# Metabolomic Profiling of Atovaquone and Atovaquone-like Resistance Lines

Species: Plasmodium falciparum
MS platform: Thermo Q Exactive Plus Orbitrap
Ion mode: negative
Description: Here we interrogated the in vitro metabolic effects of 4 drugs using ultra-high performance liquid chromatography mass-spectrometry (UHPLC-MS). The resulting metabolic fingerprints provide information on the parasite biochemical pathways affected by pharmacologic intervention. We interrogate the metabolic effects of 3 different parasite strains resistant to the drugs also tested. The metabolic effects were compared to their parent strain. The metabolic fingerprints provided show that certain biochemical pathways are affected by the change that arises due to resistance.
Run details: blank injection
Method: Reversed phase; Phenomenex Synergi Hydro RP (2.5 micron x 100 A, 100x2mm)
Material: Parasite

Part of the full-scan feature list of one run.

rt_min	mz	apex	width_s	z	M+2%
15.10	129.092	5.3e5	9	1	-
15.11	469.208	6.8e5	6	1	-
15.14	303.192	5.6e5	11	1	-
15.15	154.124	1.0e6	9	1	-
15.17	173.082	8.8e5	18	-	-
15.20	226.145	5.6e5	25	1	-
15.22	184.098	7.4e5	10	-	-
15.25	264.137	4.9e5	13	1	35
15.25	264.952	4.6e5	15	-	-
15.25	195.150	4.5e5	18	-	-
15.26	174.114	1.5e6	11	-	-
15.26	246.171	9.5e5	13	1	-
15.26	141.092	7.4e5	26	-	-
15.26	388.271	5.5e5	11	1	-
15.29	242.140	9.5e5	12	1	-
15.30	288.182	3.5e6	16	1	1
15.30	274.166	1.9e6	15	1	-
15.31	199.098	5.8e5	9	1	-
15.33	316.213	4.2e5	11	1	-
15.34	505.989	1.8e6	14	1	-
15.34	228.160	1.5e6	18	1	-
15.34	186.114	1.2e6	8	1	-
15.34	200.129	7.7e5	10	1	-
15.34	373.151	6.8e5	8	1	-
15.34	169.087	5.9e5	14	-	-
15.34	313.130	5.8e5	8	1	-
15.35	300.254	7.0e5	16	1	-
15.37	198.114	1.1e6	8	1	-
15.38	214.181	3.6e6	17	-	-
15.38	275.069	1.2e6	7	1	-
15.38	230.176	4.3e5	17	1	-
15.38	158.119	4.1e5	24	1	-
15.42	187.098	2.0e6	7	1	-
15.42	215.185	4.6e5	17	1	-
15.43	121.030	4.5e5	42	-	-
15.47	286.239	1.3e7	8	1	1
15.49	392.264	4.8e5	8	1	-
15.50	272.114	9.5e5	5	1	-
15.55	256.228	8.6e5	9	1	-
15.59	584.381	6.9e5	7	1	7
15.60	457.245	1.5e6	6	1	4
15.60	333.111	1.4e6	8	1	33
15.60	603.262	8.7e5	5	1	6
15.60	401.182	5.9e5	7	1	3
15.60	443.229	4.7e5	7	1	3
15.60	360.130	4.2e5	7	1	-
15.61	297.134	2.2e7	6	1	1
15.61	357.156	1.9e7	7	1	2
15.61	343.140	2.2e6	7	1	2
15.61	385.187	7.5e5	7	1	-
15.61	595.276	5.1e5	5	1	7
15.61	439.159	4.2e5	7	1	4
15.62	484.255	5.5e5	6	1	4
15.71	399.323	8.6e5	11	1	-
15.75	355.261	7.0e5	8	1	2
15.80	499.412	5.9e5	12	1	5
15.82	388.271	9.4e5	11	1	2
15.85	319.213	5.0e6	7	1	1
15.85	341.195	1.6e6	6	1	1
15.85	327.199	6.1e5	6	1	-
15.96	517.423	1.0e6	15	1	5
16.04	286.239	2.4e6	10	1	1
16.08	357.313	2.1e6	16	1	2
16.14	268.228	4.6e5	9	1	-
16.31	294.133	7.2e5	8	1	-
16.31	425.266	4.5e5	6	1	-
16.33	318.154	8.4e5	9	1	-
16.39	326.198	4.8e5	10	1	-
16.50	310.239	7.7e5	9	1	2
16.61	286.239	3.2e6	10	1	1
16.61	406.279	1.3e6	23	1	2
16.61	405.283	6.7e5	23	1	37
16.62	300.254	2.7e7	11	1	2
16.62	601.516	4.9e5	7	-	-
16.63	459.381	9.6e5	8	1	4
16.65	317.244	2.0e6	9	1	1
16.70	529.422	1.2e6	9	1	-
16.73	288.182	8.1e6	10	1	1
16.74	274.166	7.0e5	12	1	-
16.77	499.412	5.9e5	10	1	4
16.78	429.370	5.3e5	17	1	4
16.79	271.247	8.1e5	15	-	-
16.82	270.244	4.8e6	15	-	-
16.82	284.223	1.9e6	10	1	1
16.88	359.292	8.3e5	11	1	2
16.88	264.197	6.3e5	10	1	-
16.88	332.262	4.5e5	15	1	-
16.89	272.187	1.3e6	9	1	1
16.98	441.297	7.7e5	8	1	3
17.00	294.133	1.0e6	8	1	-
17.00	425.266	1.0e6	6	1	3
17.00	318.154	8.5e5	9	1	2
17.03	552.438	9.2e5	8	1	6
17.04	399.323	2.0e6	13	1	3
17.09	422.303	8.4e5	7	1	3
17.12	359.255	5.7e5	19	1	3
17.13	296.187	5.8e5	8	1	-
17.19	254.140	3.0e6	7	1	1
17.19	353.281	1.5e6	10	1	-
17.20	275.026	2.6e7	6	1	36
